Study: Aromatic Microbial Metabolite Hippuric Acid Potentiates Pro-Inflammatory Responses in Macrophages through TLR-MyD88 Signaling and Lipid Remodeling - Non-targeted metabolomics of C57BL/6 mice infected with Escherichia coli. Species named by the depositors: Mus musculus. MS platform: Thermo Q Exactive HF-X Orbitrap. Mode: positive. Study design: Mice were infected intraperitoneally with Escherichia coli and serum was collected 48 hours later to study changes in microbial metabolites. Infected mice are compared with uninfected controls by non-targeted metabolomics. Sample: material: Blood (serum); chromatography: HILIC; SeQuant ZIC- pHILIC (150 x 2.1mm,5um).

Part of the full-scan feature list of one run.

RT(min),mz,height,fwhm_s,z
0.06,114.0917,2.0e7,6,-
0.06,104.0709,1.7e7,7,-
0.15,149.0238,1.1e7,7,-
0.17,114.0917,2.0e7,20,-
0.19,88.0760,5.9e6,20,-
0.25,149.0238,1.0e7,7,-
0.36,168.1236,6.1e6,18,-
0.40,114.0918,2.0e7,14,-
0.46,194.0852,6.4e6,15,-
0.46,168.1236,5.7e6,8,-
0.49,149.0238,1.1e7,16,-
0.55,239.1396,7.9e6,36,-
0.57,104.0710,1.7e7,7,-
0.61,168.1235,5.7e6,6,-
0.63,104.0709,1.8e7,18,-
0.70,104.0709,1.7e7,6,-
0.72,114.0917,2.0e7,10,-
0.72,149.0238,1.1e7,10,-
0.72,171.1133,8.3e6,45,-
0.74,135.1020,1.4e7,12,-
0.76,239.1396,7.8e6,32,-
0.82,114.0917,1.9e7,6,-
0.82,194.0851,6.4e6,22,-
0.87,195.1233,6.5e6,40,-
0.91,114.0917,2.0e7,10,-
0.91,104.0709,1.9e7,18,-
0.93,149.0238,1.1e7,5,-
0.93,168.1235,5.9e6,15,-
1.01,194.0851,6.3e6,9,-
1.04,149.0238,1.1e7,7,-
1.08,212.0957,4.0e7,50,-
1.10,114.0918,2.1e7,7,-
1.10,88.0760,6.1e6,20,-
1.14,194.0852,6.4e6,11,-
1.36,300.1993,1.1e7,3,-
1.38,714.4704,1.5e8,7,1
1.38,473.1930,1.8e7,7,1
1.38,441.7889,7.7e6,6,2
1.38,307.1295,7.2e6,8,1
1.38,663.4552,5.9e6,7,1
1.38,357.2153,5.7e6,8,2
1.38,371.1020,5.5e6,7,1
1.40,294.8618,7.9e6,8,3
1.42,300.1994,2.8e7,10,2
1.42,223.0643,1.3e7,16,1
1.42,297.0831,6.7e6,8,1
1.44,149.0238,2.0e7,64,-
1.44,376.2602,1.2e7,15,1
1.44,338.3424,1.2e7,21,1
1.44,393.2868,8.1e6,15,1
1.50,243.1836,1.7e7,21,2
1.55,212.0957,2.9e7,14,-
1.59,114.0917,1.8e7,19,-
1.68,316.2125,6.1e6,21,-
1.70,212.0957,3.5e7,10,-
1.70,123.0808,6.3e6,28,1
1.76,278.1863,9.5e6,16,2
1.80,302.1968,6.0e6,10,1
1.82,135.1020,1.3e7,52,-
1.89,239.1396,8.8e6,41,-
1.93,152.1286,5.7e6,79,-
1.95,195.1232,2.5e7,6,1
1.95,192.1600,2.1e7,6,1
1.95,114.0917,2.0e7,16,-
1.95,239.1395,1.6e7,3,1
1.97,186.0861,8.1e7,3,1
1.97,111.0539,4.6e7,3,-
1.97,168.1235,3.5e7,5,1
1.97,181.0265,1.5e7,5,-
1.97,198.0531,7.8e6,3,-
1.97,124.0856,6.2e6,3,-
1.99,190.1078,2.2e7,5,1
1.99,194.0851,2.0e7,5,1
2.00,104.0709,5.1e7,3,1
2.00,171.1132,2.8e7,12,1
2.00,114.0917,2.0e7,11,-
2.00,118.0866,9.6e6,17,-
2.00,88.0760,6.7e6,54,-
2.02,212.0956,1.6e8,15,1
2.02,141.1138,1.4e7,15,1
2.04,104.0709,5.2e7,8,1
2.14,104.0709,4.2e7,17,-
2.34,114.0917,1.9e7,16,-
2.44,114.0917,1.9e7,5,-
2.44,135.1020,1.2e7,14,-
2.44,151.0969,8.8e6,8,-
2.44,195.1233,7.1e6,15,-
2.44,168.1235,5.6e6,8,-
2.55,168.1235,8.0e6,7,-
2.59,149.0238,1.2e7,9,-
2.72,149.0238,1.2e7,12,-
2.74,114.0917,2.2e7,22,-
2.74,135.1020,1.6e7,27,-
2.74,152.1285,6.4e6,51,-
2.77,111.0540,2.3e7,4,1
2.77,151.0969,1.9e7,25,1
2.77,239.1396,1.7e7,16,1
2.77,168.1235,1.4e7,15,1
2.79,104.0709,1.4e7,9,-
2.79,195.1233,1.2e7,39,1
2.81,202.1806,3.1e8,6,1
2.81,186.0861,1.4e8,4,1
2.81,111.0540,8.6e7,6,1
2.81,266.1521,2.8e7,4,1
2.81,124.0856,1.2e7,4,-
2.81,102.0917,5.8e6,6,1
2.81,185.0829,5.7e6,4,-
2.81,196.0644,5.5e6,4,-
2.83,243.1077,6.2e6,4,-
2.85,217.1076,5.6e6,114,-
2.87,149.0238,1.1e7,14,-
2.87,88.0760,6.4e6,31,-
2.90,239.1396,7.3e6,17,-
2.96,104.0709,2.0e7,9,-
2.96,118.0866,1.1e7,22,-
2.98,212.0956,4.6e7,33,-
3.07,104.0709,2.2e7,8,-
3.07,114.0917,2.1e7,18,-
3.07,149.0238,1.2e7,6,-
3.07,171.1133,7.3e6,27,-
3.07,168.1235,6.5e6,8,-
3.11,212.0956,4.8e7,8,-
3.17,114.0917,2.2e7,16,-
3.17,88.0760,6.0e6,24,-
3.19,149.0238,1.2e7,10,-
3.19,118.0866,1.0e7,24,-
3.20,212.0956,4.9e7,10,-
3.22,239.1395,6.9e6,10,-
3.26,104.0709,2.2e7,8,-
3.30,104.0710,2.2e7,7,-
3.34,135.1019,1.5e7,14,-
3.36,239.1396,6.9e6,5,-
3.39,114.0917,1.9e7,6,-
3.47,239.1395,7.3e6,8,-
3.53,114.0917,2.1e7,12,-
3.53,149.0238,1.1e7,9,-
3.53,168.1235,6.0e6,15,-
3.53,88.0759,6.0e6,10,-
3.56,104.0709,2.1e7,5,-
3.60,195.1233,6.9e6,16,-
3.62,104.0709,2.3e7,9,-
3.62,88.0760,6.1e6,19,-
3.64,202.1807,8.4e6,8,-
3.66,135.1020,1.5e7,14,-
3.66,194.0852,6.1e6,9,-
3.79,195.1233,6.6e6,7,-
3.79,194.0851,5.9e6,7,-
3.81,149.0238,1.2e7,18,-
3.85,114.0917,2.1e7,11,-
3.87,212.0956,5.2e7,42,-
3.87,118.0866,5.9e6,19,-
3.92,168.1235,5.6e6,5,-
3.96,104.0710,2.3e7,5,-
3.98,239.1396,6.9e6,8,-
4.02,217.1076,5.7e6,17,-
4.05,212.0956,5.3e7,9,-
4.05,104.0709,2.3e7,9,-
4.05,195.1232,6.8e6,15,-
4.05,88.0760,5.8e6,28,-
4.07,135.1020,1.5e7,20,-
4.13,149.0238,1.2e7,12,-
4.19,212.0957,5.4e7,7,-
4.19,149.0238,1.3e7,7,-
4.19,239.1396,7.4e6,7,-
4.26,104.0709,2.4e7,9,-
4.34,104.0710,2.3e7,6,-
4.34,194.0851,6.4e6,9,-
4.36,239.1395,7.6e6,23,-
4.36,217.1076,6.0e6,29,-
4.41,168.1235,5.9e6,10,-
4.47,135.1020,1.4e7,9,-
4.49,104.0709,2.3e7,10,-
4.49,137.0812,1.7e7,7,-
4.49,194.0851,6.1e6,6,-
4.49,88.0759,5.7e6,15,-
4.51,135.1019,1.6e7,14,-
4.58,137.0812,1.9e7,12,1
4.58,149.0238,1.2e7,26,-
4.58,194.0851,6.6e6,8,-
4.62,141.1139,5.6e6,44,-
4.64,114.0917,2.2e7,11,-
4.75,168.1235,6.0e6,15,-
4.77,104.0709,2.4e7,8,-
4.81,104.0709,2.3e7,6,-
4.81,114.0917,2.0e7,5,-
4.81,135.1020,1.5e7,6,-
4.83,85.1324,1.1e7,6,-
4.89,85.1325,1.7e7,3,-
4.96,85.1324,2.6e7,8,-
4.96,135.1020,1.6e7,17,-
4.98,114.0917,2.1e7,22,-
4.98,168.1235,6.1e6,7,-
5.00,104.0709,2.4e7,12,-
5.02,85.1325,4.6e7,9,-
5.02,152.1285,5.9e6,130,-
5.11,168.1236,6.1e6,8,-
5.15,85.1324,5.1e7,3,-
5.15,88.0760,6.8e6,29,-
5.19,85.1324,8.2e7,14,-
5.19,114.0918,1.9e7,9,-
5.21,149.0238,1.2e7,75,-
5.21,88.0760,7.3e6,7,-
5.25,239.1396,8.3e6,78,-
5.26,168.1235,6.6e6,12,-
5.32,85.1324,8.5e7,7,-
5.34,85.1324,9.2e7,7,-
5.38,85.1325,9.9e7,3,-
5.38,195.1233,7.4e6,83,-
5.38,168.1236,6.6e6,9,-
5.43,85.1325,1.0e8,5,1
5.47,104.0710,2.4e7,6,-
5.47,194.0852,7.8e6,14,-
5.47,141.1139,5.8e6,24,-
5.49,85.1325,8.1e7,5,-
5.51,129.1050,2.6e7,8,-
5.53,85.1325,8.8e7,10,-
5.53,176.1140,7.4e7,20,-
5.55,212.0956,8.0e7,82,-
5.55,195.1233,6.8e6,7,-
5.55,168.1235,6.0e6,8,-
5.60,104.0710,2.7e7,5,-
5.64,171.1133,1.0e7,127,-
5.64,195.1233,6.4e6,42,-
5.66,104.0709,3.2e7,6,-
5.66,168.1236,6.0e6,23,-
5.66,217.1077,5.6e6,6,-
5.68,152.1286,6.1e6,18,-
5.74,141.1139,7.1e6,8,-
5.79,217.1076,5.6e6,8,-
5.83,114.0917,2.0e7,22,-
5.83,152.1286,5.9e6,10,-
5.85,104.0709,3.6e7,5,-
5.85,85.1325,2.2e7,10,-
5.91,217.1076,5.9e6,15,-
5.92,212.0957,9.3e7,19,-
5.92,139.1195,1.7e7,6,-
5.92,194.0851,9.7e6,11,-
5.92,141.1139,7.6e6,11,-
6.02,135.1019,1.5e7,10,-
6.04,104.0709,3.8e7,16,-
6.04,171.1133,1.2e7,24,-
6.04,194.0851,1.1e7,7,-
6.04,92.1105,8.6e6,7,-
6.04,190.1079,5.7e6,44,-
6.06,149.0237,1.2e7,22,-
6.09,194.0850,1.2e7,7,-
6.09,152.1285,6.1e6,10,-
6.11,92.1105,1.1e7,5,-
6.13,151.0969,7.4e6,38,-
6.15,114.0917,1.9e7,3,-
6.17,139.1194,6.1e7,19,1
6.19,190.1079,5.5e6,24,-
6.21,104.0709,4.2e7,12,-
6.21,114.0917,2.1e7,5,-
6.21,135.1019,1.5e7,11,-
6.21,92.1105,9.9e6,5,-
6.21,88.0759,6.5e6,7,-
6.21,152.1285,5.8e6,35,-
6.26,92.1105,1.1e7,5,-
6.28,194.0851,1.2e7,8,-
6.34,104.0709,4.3e7,3,-
6.36,88.0760,6.3e6,19,-
6.38,139.1195,7.0e7,9,1
6.40,214.0914,5.9e6,60,1
6.41,104.0709,4.4e7,18,1
6.41,171.1133,1.5e7,67,1
6.41,194.0851,1.3e7,9,1
6.41,122.0815,5.5e6,9,-
6.43,139.1195,7.6e7,5,1
6.43,92.1105,2.0e7,9,-
6.43,118.0866,5.9e6,7,-
6.49,118.0866,6.3e6,5,-
6.57,114.0917,2.0e7,8,-
6.57,194.0851,1.3e7,6,-
6.57,149.0238,1.1e7,8,-
6.60,156.0725,4.2e7,6,1
6.60,217.1076,5.8e6,27,-
6.64,138.0490,7.5e6,7,-
6.64,88.0760,6.4e6,16,-
6.68,114.0917,2.0e7,18,-
6.68,190.1079,5.6e6,10,-
6.70,135.1020,1.4e7,19,-
6.70,194.0851,1.3e7,6,-
6.70,118.0866,7.0e6,11,-
6.72,114.0918,1.9e7,5,-
6.79,156.0725,8.9e7,17,1
6.79,194.0851,1.4e7,18,-
6.79,138.0490,1.2e7,11,1
6.79,190.1079,9.4e6,12,1
6.79,239.1395,8.1e6,69,-
6.79,141.1139,6.5e6,33,-
6.81,104.0710,3.6e7,6,-
6.81,213.0989,1.3e7,189,-
6.87,212.0956,1.7e8,79,-
6.87,214.0913,7.8e6,50,1
6.90,114.0917,1.9e7,9,-
6.92,104.0709,3.1e7,8,-
6.96,88.0760,6.0e6,12,-
7.05,114.0917,1.9e7,15,-
7.05,135.1020,1.3e7,11,-
7.09,104.0709,2.2e7,11,-
7.11,149.0237,1.0e7,9,-
7.11,118.0866,8.0e6,14,-
7.20,135.1020,1.2e7,5,-
7.24,104.0710,1.7e7,8,-
7.28,124.1003,3.4e7,6,-
7.32,122.0847,4.4e7,7,-
7.32,118.0866,8.4e6,12,1
7.34,124.1004,2.3e7,6,-
7.37,122.0847,1.4e8,7,-
7.45,122.0846,2.6e8,6,1
7.45,149.0238,9.9e6,15,-
7.47,212.0956,1.6e8,96,-
7.47,114.0917,1.9e7,9,-
7.47,121.0815,1.1e7,10,-
7.47,75.0758,6.4e6,8,-
7.49,122.0846,3.2e8,5,1
7.51,104.0709,5.1e7,9,-
7.51,88.0760,6.6e6,23,-
7.54,171.1133,1.3e7,18,-
7.54,194.0851,1.2e7,33,-
7.54,239.1396,6.4e6,44,-
7.56,135.1020,1.3e7,25,-
7.56,118.0866,7.3e6,6,-
7.58,104.0709,5.7e7,6,-
7.58,88.0760,6.9e6,14,-
7.60,130.1594,5.5e6,11,-
7.62,114.0917,1.9e7,24,-
7.62,217.1076,5.7e6,50,-
7.64,171.1136,1.3e7,6,-
7.66,149.0238,9.7e6,5,-
7.73,104.0709,6.4e7,7,1
7.73,122.0848,2.2e7,8,-
7.77,171.1694,8.1e8,10,1
7.79,104.0709,6.1e7,8,-
7.79,122.0847,1.6e7,8,-
7.79,122.0816,1.1e7,14,-
7.84,145.1000,9.0e6,3,-
7.88,192.1089,7.1e7,7,-
7.88,194.0851,1.1e7,10,-
7.90,171.1136,1.3e7,15,-
7.90,88.0760,7.0e6,8,-
7.92,174.0853,9.1e6,8,-
7.92,172.1728,8.4e6,8,-
7.92,153.1588,7.9e6,9,1
7.94,104.0709,6.7e7,7,-
7.94,214.0914,7.7e6,51,1
7.96,194.0851,1.1e7,24,-
7.96,149.0238,1.0e7,14,-
8.01,122.0816,2.0e7,8,-
8.01,114.0917,1.9e7,10,-
8.03,104.0709,7.0e7,10,-
8.07,118.0866,7.0e6,19,-
8.07,88.0760,6.7e6,8,-
8.07,239.1395,5.5e6,20,-
8.11,149.0237,9.9e6,17,-
8.13,122.0815,3.0e7,8,1
8.15,88.0759,6.7e6,16,-
8.16,104.0709,6.7e7,12,-
8.16,122.0815,2.8e7,5,1
8.16,171.1132,1.2e7,9,-
8.18,217.1075,5.6e6,17,-
8.20,214.0913,6.9e6,67,1
8.26,114.0917,1.7e7,18,-
8.26,171.1132,1.2e7,9,-
8.39,114.0917,1.9e7,10,-
8.39,135.1019,1.2e7,11,-
8.39,149.0237,1.0e7,27,-
8.41,171.1132,1.1e7,10,-
8.47,104.0708,6.4e7,16,-
8.47,88.0759,7.0e6,18,-
8.48,114.0916,1.8e7,19,-
8.50,125.0762,2.0e7,5,-
8.50,118.0865,6.6e6,19,-
8.52,63.0911,6.2e6,8,-
8.56,122.0815,1.4e7,5,-
8.60,125.0763,6.0e7,7,-
8.60,104.0709,5.6e7,6,-
8.60,171.1132,1.0e7,14,-
8.60,107.0657,6.3e6,10,-
8.64,125.0763,5.6e7,6,1
8.69,135.1019,1.1e7,11,-
8.69,63.0911,7.4e6,17,-
8.73,104.0709,5.2e7,29,-
8.77,94.0625,2.1e7,6,-
8.79,122.0814,1.3e7,6,-
8.81,194.0851,7.8e6,15,-
8.82,94.0624,3.7e7,5,1
8.86,94.0624,3.4e7,10,1
8.86,122.0816,1.4e7,12,-
8.86,118.0866,6.2e6,6,-
8.92,212.0957,9.1e7,15,-
8.94,118.0866,6.5e6,12,-
8.99,171.1133,9.1e6,41,-
9.03,149.0238,9.4e6,10,-
9.03,154.0747,8.0e6,3,-
9.05,122.0816,1.2e7,15,-
9.09,136.0641,5.6e6,3,-
9.15,89.0551,1.2e7,6,-
9.15,194.0852,7.4e6,14,-
